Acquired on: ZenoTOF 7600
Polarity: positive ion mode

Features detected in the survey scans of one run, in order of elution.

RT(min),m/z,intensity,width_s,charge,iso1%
16.77,927.096,1.9e2,2,-,-
16.77,917.073,1.7e2,1,-,-
16.77,760.579,1.2e3,3,-,-
16.77,941.066,2.6e2,1,-,-
16.77,701.532,2.6e2,2,-,-
16.77,907.050,1.9e2,1,-,-
16.77,765.534,1.0e3,2,1,44
16.77,903.054,2.9e2,1,-,-
16.77,929.084,2.8e2,2,-,-
16.77,961.089,2.2e2,1,-,-
16.77,983.054,2.1e2,2,-,-
16.78,841.052,2.5e2,1,-,-
16.78,909.056,2.1e2,5,-,-
16.78,1025.067,2.0e2,1,-,-
16.78,505.103,2.0e2,4,-,-
16.78,943.099,1.9e2,1,-,-
16.78,965.050,1.9e2,1,-,-
16.78,913.029,1.8e2,1,-,-
16.78,761.582,5.2e2,3,1,28
16.78,781.516,4.4e2,7,1,34
16.78,825.067,2.5e2,1,-,-
16.78,1041.054,1.7e2,1,-,-
16.78,743.553,8.8e2,2,1,45
16.78,804.606,6.9e2,1,-,-
16.78,824.538,4.5e2,15,-,-
16.78,787.579,4.4e2,1,-,-
16.78,987.076,3.5e2,1,-,-
16.78,835.080,2.2e2,1,-,-
16.78,945.071,4.0e2,2,-,-
16.78,989.082,2.8e2,1,-,-
16.78,881.066,2.7e2,1,-,-
16.78,935.093,2.6e2,1,-,-
16.78,839.063,2.5e2,1,-,-
16.78,797.075,2.3e2,1,-,-
16.78,921.107,2.0e2,1,-,-
16.78,643.479,2.0e2,1,-,-
16.79,780.512,7.6e2,17,-,-
16.79,809.561,4.3e2,2,1,52
16.79,829.061,3.3e2,2,-,-
16.79,583.442,3.1e2,6,-,-
